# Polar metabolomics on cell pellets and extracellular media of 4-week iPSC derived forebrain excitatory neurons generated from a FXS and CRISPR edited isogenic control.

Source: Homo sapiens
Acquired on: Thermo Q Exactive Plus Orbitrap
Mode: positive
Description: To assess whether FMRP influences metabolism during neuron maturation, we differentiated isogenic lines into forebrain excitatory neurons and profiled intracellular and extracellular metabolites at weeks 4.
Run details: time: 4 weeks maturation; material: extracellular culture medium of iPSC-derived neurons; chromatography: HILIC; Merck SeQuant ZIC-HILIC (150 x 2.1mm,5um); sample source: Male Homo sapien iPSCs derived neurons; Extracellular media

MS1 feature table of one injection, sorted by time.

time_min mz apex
2.36 442.112 3.0e5
2.36 172.133 2.8e5
2.36 778.284 2.6e5
2.36 268.177 2.4e5
2.36 297.191 2.2e5
2.36 245.101 1.8e5
2.36 279.170 1.6e5
2.36 301.285 1.4e5
2.36 206.058 1.3e5
2.36 198.185 1.1e5
2.36 154.123 8.8e4
2.38 73.077 7.4e5
2.38 331.130 7.3e5
2.38 240.123 5.9e5
2.38 869.238 5.5e5
2.38 462.212 4.5e5
2.38 165.031 4.4e5
2.38 417.154 4.3e5
2.38 388.254 4.0e5
2.38 358.186 3.9e5
2.38 434.181 3.9e5
2.38 891.219 3.2e5
2.38 354.205 3.1e5
2.38 314.217 3.0e5
2.38 171.186 2.0e5
2.38 347.103 1.5e5
2.38 228.086 1.5e5
2.38 228.196 1.5e5
2.38 182.058 1.4e5
2.38 909.256 1.2e5
2.38 122.097 1.1e5
2.38 115.070 7.3e4
2.41 816.249 6.2e5
2.41 344.228 5.5e5
2.41 239.106 5.0e5
2.41 441.128 4.4e5
2.41 287.233 1.9e5
2.41 152.071 1.6e5
2.41 105.045 1.6e5
2.41 253.165 1.3e5
2.41 119.086 1.1e5
2.41 365.207 1.0e5
2.41 100.040 7.9e4
2.43 212.165 2.7e5
2.43 245.186 2.7e5
2.43 131.086 1.9e5
2.43 165.112 1.8e5
2.43 230.175 1.6e5
2.43 327.201 1.2e5
2.43 198.113 1.1e5
2.43 83.050 5.9e4
2.45 300.202 6.8e5
2.45 249.135 5.7e5
2.45 283.175 5.2e5
2.45 225.999 4.5e5
2.45 265.129 3.8e5
2.45 297.102 2.9e5
2.45 460.218 2.8e5
2.45 221.170 2.6e5
2.45 188.071 2.4e5
2.45 265.155 2.4e5
2.45 320.197 2.2e5
2.45 193.134 1.6e5
2.45 205.097 1.6e5
2.45 166.123 1.1e5
2.45 151.112 9.4e4
2.45 169.134 9.3e4
2.45 167.107 9.2e4
2.45 149.096 7.6e4
2.45 257.150 6.6e4
2.48 510.136 6.5e5
2.48 231.170 5.0e5
2.48 453.344 4.7e5
2.48 256.175 3.9e5
2.48 188.128 3.1e5
2.48 340.260 2.9e5
2.48 194.081 2.8e5
2.48 505.153 2.2e5
2.48 198.149 2.2e5
2.48 284.197 1.9e5
2.48 126.092 1.9e5
2.48 203.092 1.8e5
2.48 266.139 1.7e5
2.48 137.046 1.6e5
2.48 484.165 1.6e5
2.48 158.118 1.6e5
2.48 142.086 1.5e5
2.48 264.123 1.5e5
2.48 201.160 1.5e5
2.48 195.088 1.4e5
2.48 211.144 1.4e5
2.48 274.165 1.3e5
2.48 216.160 1.2e5
2.48 168.138 1.2e5
2.48 177.113 1.2e5
2.48 180.102 1.1e5
2.48 216.124 1.1e5
2.48 460.160 1.1e5
2.48 156.102 1.0e5
2.48 318.191 9.6e4
2.48 176.107 9.1e4
2.48 214.099 8.7e4
2.48 283.165 8.5e4
2.48 135.081 8.5e4
2.48 229.155 8.5e4
2.48 209.103 8.0e4
2.48 218.139 7.2e4
2.48 187.108 7.1e4
2.48 230.139 6.6e4
2.48 132.081 6.1e4
2.50 402.212 5.9e5
2.50 127.087 5.5e5
2.50 354.145 3.7e5
2.50 265.112 3.6e5
2.50 130.086 2.9e5
2.50 563.222 2.5e5
2.50 283.112 2.3e5
2.50 279.159 2.2e5
2.50 330.191 1.8e5
2.50 174.149 1.7e5
2.50 140.107 1.5e5
2.50 117.074 1.5e5
2.50 362.217 1.3e5
2.50 298.100 1.3e5
2.50 146.154 1.3e5
2.50 272.186 1.3e5
2.50 228.123 1.2e5
2.50 133.086 1.2e5
2.50 190.050 1.2e5
2.50 133.101 1.1e5
2.50 184.133 1.1e5
2.50 185.129 1.0e5
2.50 185.092 1.0e5
2.50 154.086 8.3e4
2.50 328.296 8.3e4
2.50 269.100 7.8e4
2.50 204.124 7.6e4
2.50 146.060 6.7e4
2.53 281.107 1.9e5
2.53 296.135 1.7e5
2.53 278.248 1.7e5
2.53 127.123 1.0e5
2.53 131.082 9.4e4
2.53 252.123 9.3e4
2.53 369.428 5.2e4
2.55 229.118 1.4e5
2.55 167.082 8.6e4
2.55 182.093 8.2e4
2.55 212.128 7.4e4
2.55 198.124 6.9e4
2.57 110.072 5.7e5
2.57 194.085 3.5e5
2.57 114.055 1.3e5
2.57 168.113 1.3e5
2.57 187.144 1.2e5
2.57 136.056 1.2e5
2.57 202.072 1.1e5
2.57 140.038 1.1e5
2.57 178.097 9.1e4
2.57 168.077 8.2e4
2.57 146.118 7.8e4
2.57 120.066 6.9e4
2.57 286.958 6.5e4
2.57 159.157 6.4e4
2.57 121.076 6.0e4
2.57 708.510 5.0e4
2.60 102.128 6.4e5
2.60 227.175 4.6e5
2.60 907.259 2.1e5
2.60 137.071 1.6e5
2.60 220.083 1.6e5
2.60 138.103 1.5e5
2.60 150.103 1.2e5
2.60 438.057 1.2e5
2.60 400.357 1.1e5
2.60 98.983 9.0e4
2.60 168.102 7.7e4
2.62 330.060 4.2e5
2.62 173.071 4.2e5
2.62 100.025 4.1e5
2.62 144.048 3.9e5
2.62 277.199 2.0e5
2.62 155.118 1.9e5
2.62 399.846 1.4e5
2.62 76.076 1.2e5
2.62 331.107 1.0e5
2.62 200.237 8.7e4
2.62 198.128 8.4e4
2.62 186.108 8.0e4
2.62 74.098 7.8e4
2.62 213.094 7.5e4
2.62 184.108 6.5e4
2.65 158.154 6.1e5
2.65 181.026 5.1e5
2.65 213.123 1.4e5
2.65 208.110 1.2e5
2.65 220.133 1.1e5
2.65 88.799 9.9e4
2.65 152.057 9.2e4
2.65 373.099 9.0e4
2.65 103.087 9.0e4
2.65 371.062 8.9e4
2.65 169.097 7.9e4
2.65 128.144 7.3e4
2.65 189.113 6.9e4
2.65 172.113 5.7e4
2.67 478.079 3.1e5
2.67 198.053 1.6e5
2.67 206.093 1.6e5
2.67 142.123 1.6e5
2.67 186.124 1.1e5
2.67 124.039 8.9e4
2.67 226.084 7.7e4
2.67 614.180 7.3e4
2.67 227.139 6.8e4
2.69 222.053 1.7e5
2.69 130.123 1.5e5
2.69 338.125 9.5e4
2.69 128.090 5.5e4
2.72 400.050 1.8e5
2.72 143.118 9.2e4
2.72 663.453 7.3e4
2.72 255.145 6.2e4
2.74 125.071 3.9e5
2.74 202.108 3.2e5
2.74 242.284 3.1e5
2.74 138.091 2.4e5
2.74 283.122 1.6e5
2.74 157.134 1.2e5
2.74 442.120 1.1e5
2.74 400.013 1.1e5
2.74 142.061 7.6e4
2.74 133.105 6.6e4
2.74 139.062 6.0e4
2.76 267.174 4.7e5
2.76 100.076 4.1e5
2.76 101.108 1.5e5
2.76 174.055 1.4e5
2.76 192.123 1.1e5
2.76 398.233 1.1e5
2.76 982.275 8.5e4
2.76 220.119 7.8e4
2.76 228.179 7.5e4
2.79 212.090 1.5e5
2.79 400.183 1.4e5
2.79 836.237 7.4e4
2.79 116.127 4.3e4
2.81 360.128 1.2e5
2.81 364.142 1.1e5
2.81 192.088 7.9e4
2.81 257.150 5.7e4
2.81 259.190 5.5e4
2.84 132.045 2.4e5
2.84 130.065 1.6e5
2.84 400.176 1.2e5
2.84 400.020 1.2e5
2.84 150.055 6.8e4
2.84 119.090 6.7e4
2.86 126.078 7.7e5
2.86 100.076 4.2e5
2.86 136.022 2.3e5
2.86 163.075 1.9e5
2.86 120.056 1.8e5
2.86 147.055 1.4e5
2.86 185.092 9.9e4
2.86 157.076 9.1e4
2.86 163.133 7.1e4
2.86 435.201 6.7e4
2.88 151.096 7.8e5
2.88 158.060 2.3e5
2.88 168.123 1.7e5
2.88 89.060 1.5e5
2.88 199.108 1.1e5
2.88 980.277 9.5e4
2.88 197.129 5.6e4
2.88 116.082 5.3e4
2.91 179.126 2.8e5
2.91 125.108 2.1e5
2.91 71.050 1.2e5
2.91 140.057 9.1e4
2.91 286.311 5.8e4
2.93 401.133 1.0e5
2.93 173.129 8.4e4
2.93 167.118 7.9e4
2.93 369.428 7.9e4
2.93 202.072 7.6e4
2.93 137.046 7.5e4
2.93 229.227 7.4e4
2.93 109.051 6.9e4
2.93 158.093 5.6e4
2.96 210.197 2.6e5
2.96 445.223 1.8e5
2.96 73.312 1.2e5
2.96 84.064 5.6e4
2.96 983.276 5.5e4
2.98 71.049 1.1e5
2.98 187.108 4.9e4
2.98 237.164 4.4e4
3.00 224.105 7.9e5
3.00 224.099 2.8e5
3.00 161.071 2.1e5
3.00 155.070 2.0e5
3.00 224.139 1.1e5
3.00 198.128 8.5e4
3.00 269.211 6.8e4
3.03 102.128 6.3e5
3.03 224.123 4.8e5
3.03 371.102 8.5e4
3.03 177.077 6.4e4
3.03 98.983 6.2e4
3.05 102.092 2.9e5
3.05 224.096 1.4e5
3.05 224.079 9.7e4
3.05 550.628 8.1e4
3.05 150.077 7.3e4
3.05 168.069 7.2e4
3.05 217.155 4.6e4
3.07 178.109 5.1e5
3.07 204.088 3.3e5
3.07 181.108 2.8e5
3.07 178.072 1.7e5
3.07 169.134 1.0e5
3.07 115.070 7.3e4
3.07 213.094 7.0e4
3.07 399.849 6.6e4
3.07 127.062 6.4e4
3.07 309.227 6.3e4
3.07 168.102 5.2e4
3.10 80.025 1.4e5
3.10 776.139 1.2e5
3.10 400.035 8.2e4
3.10 859.132 7.9e4
3.10 284.961 6.1e4
3.10 204.124 5.2e4
3.12 123.049 2.6e5
3.12 146.060 2.0e5
3.12 123.081 8.4e4
3.15 124.053 4.1e5
3.15 643.192 1.8e5
3.15 981.276 1.3e5
3.15 383.218 1.2e5
3.15 460.040 8.3e4
3.15 171.146 7.5e4
3.15 124.061 7.4e4
3.15 147.055 6.9e4
3.15 399.840 6.5e4
3.15 400.028 6.2e4
3.17 157.170 6.1e5
3.17 843.160 4.3e5
3.17 123.050 3.2e5
3.17 190.107 2.9e5
3.17 388.342 1.1e5
3.17 708.511 7.0e4
3.17 156.150 7.0e4
3.17 191.180 6.5e4
3.19 164.082 4.0e5
3.19 81.018 2.5e5
3.19 220.108 1.8e5
3.19 120.048 1.7e5
3.19 836.236 7.5e4
3.19 152.057 7.3e4
3.19 195.088 5.9e4
3.19 172.113 4.7e4
3.22 124.053 5.6e5
3.22 80.050 4.3e5
3.22 119.061 2.7e5
3.22 633.171 2.1e5
3.22 908.258 2.0e5
3.22 218.175 1.8e5
3.22 229.118 1.4e5
3.22 89.071 1.4e5
3.22 184.133 7.1e4
3.22 133.097 6.5e4
3.22 164.107 6.1e4
3.22 798.121 5.3e4
3.24 315.112 6.6e5
3.24 102.128 5.3e5
3.24 341.128 3.0e5
3.24 235.119 2.6e5
3.24 174.113 1.9e5
3.24 237.135 1.9e5
3.24 188.092 1.3e5
3.24 128.107 1.3e5
3.24 132.056 1.2e5
3.24 79.042 1.2e5
3.24 120.066 1.1e5
3.24 234.134 8.0e4
3.24 105.070 5.7e4
3.24 560.470 5.6e4
3.26 218.102 4.4e5
3.26 123.051 4.2e5
3.26 96.045 2.1e5
3.26 139.098 2.0e5
3.26 428.275 1.7e5
3.26 176.118 9.8e4
3.26 104.037 8.3e4
3.26 185.129 8.0e4
3.26 183.113 7.0e4
3.26 201.160 6.5e4
3.26 152.107 6.2e4
